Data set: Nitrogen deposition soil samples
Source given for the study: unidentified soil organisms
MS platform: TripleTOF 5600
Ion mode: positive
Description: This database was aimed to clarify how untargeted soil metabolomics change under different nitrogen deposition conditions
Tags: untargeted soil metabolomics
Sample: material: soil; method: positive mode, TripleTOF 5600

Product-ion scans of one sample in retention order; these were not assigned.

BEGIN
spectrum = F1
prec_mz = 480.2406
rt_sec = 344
[80.0503, 1000],[149.0229, 268],[401.1898, 234]
[105.0724, 210],[393.1100, 174],[401.2096, 117]
[434.1733, 61],[417.2741, 60],[189.1319, 40]
[165.0874, 38],[119.0834, 32]
END

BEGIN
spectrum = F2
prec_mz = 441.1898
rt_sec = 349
[385.1278, 1000],[367.1137, 662],[147.0446, 233]
[175.0395, 204],[191.0708, 142],[353.1268, 141]
[423.1747, 106],[349.1056, 105],[423.2435, 96]
[153.0155, 93],[193.0902, 78],[241.1603, 58]
[182.1093, 51],[297.0733, 48],[279.0900, 47]
[187.1094, 38],[149.0581, 34],[334.2125, 34]
[321.1125, 34]
END

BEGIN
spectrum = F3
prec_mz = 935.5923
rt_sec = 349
[935.5973, 1000],[917.5852, 449],[574.3647, 235]
[673.4089, 209],[786.5022, 110],[673.4516, 68]
[546.3582, 61],[360.2351, 58],[457.2835, 47]
[556.3336, 41],[786.5309, 37],[582.2914, 32]
[314.2084, 31],[461.2761, 19],[447.2988, 18]
[443.2454, 18],[362.2149, 17]
END

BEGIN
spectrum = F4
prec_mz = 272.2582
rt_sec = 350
[254.2446, 1000],[100.0763, 249],[272.2579, 181]
[70.0669, 98],[86.0622, 80],[43.0560, 51]
[57.0720, 47]
END

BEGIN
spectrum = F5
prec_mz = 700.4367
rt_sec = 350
[700.4409, 1000],[488.2853, 216],[682.4137, 196]
[389.2050, 141],[655.4268, 115],[601.3717, 111]
[542.3377, 105],[383.2963, 103],[213.1581, 99]
[341.2153, 83],[290.1540, 77],[587.3373, 73]
[298.2101, 65],[242.1492, 64],[199.1406, 64]
[86.1029, 63],[672.4397, 58],[672.4603, 58]
[366.2866, 57],[344.1935, 56],[573.3782, 54]
[185.1662, 51],[287.2345, 51],[457.3118, 48]
[389.2251, 44],[214.1601, 44],[312.2263, 40]
[311.2413, 40],[655.4075, 38],[274.2675, 37]
[601.4003, 37],[587.3682, 36],[247.1402, 35]
[332.2065, 27],[310.2317, 26],[292.2255, 26]
END

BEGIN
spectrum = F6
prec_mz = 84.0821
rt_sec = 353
[42.0370, 1000],[41.0416, 396],[43.0577, 133]
[68.0481, 58],[57.9366, 41]
END

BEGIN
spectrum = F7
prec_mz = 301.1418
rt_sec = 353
[121.0638, 1000],[45.0378, 92],[91.0566, 87]
[77.0406, 80],[149.0237, 56],[106.0396, 47]
END

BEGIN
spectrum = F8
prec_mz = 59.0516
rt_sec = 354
[43.0203, 1000],[59.0518, 207],[42.0119, 104]
[53.0033, 48],[41.0397, 47],[42.0197, 39]
END

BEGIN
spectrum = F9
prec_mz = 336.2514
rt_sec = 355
[336.2510, 1000],[88.0743, 89],[149.0602, 26]
END

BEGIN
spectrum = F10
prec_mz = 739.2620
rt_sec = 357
[722.3958, 1000],[351.1225, 871],[721.2338, 749]
[721.4121, 749],[683.1985, 729],[335.0380, 511]
[721.2585, 500],[151.0385, 457],[327.0906, 336]
[235.0948, 285],[221.1258, 277],[335.2319, 170]
[225.1100, 139]
END

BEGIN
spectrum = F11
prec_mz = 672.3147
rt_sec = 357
[672.3080, 1000],[290.2729, 617],[655.3920, 575]
[655.3580, 384],[163.0726, 383],[107.0498, 297]
[181.0868, 202],[654.4201, 192],[336.2470, 183]
[147.0836, 182],[300.2723, 173],[217.0928, 147]
[343.1502, 139],[277.1210, 125],[121.0633, 124]
[80.0480, 112],[487.2031, 110],[95.0844, 97]
[153.0667, 93],[145.0687, 90],[133.0672, 86]
[119.0546, 82],[213.0866, 73],[291.2661, 64]
[654.3912, 64],[565.3809, 59],[287.1185, 42]
[207.1015, 36],[196.1183, 35],[185.0749, 34]
END

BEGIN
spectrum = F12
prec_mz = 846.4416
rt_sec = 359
[415.2100, 1000],[416.2200, 289],[119.0857, 237]
[432.2382, 217],[281.1386, 104],[135.0807, 76]
END
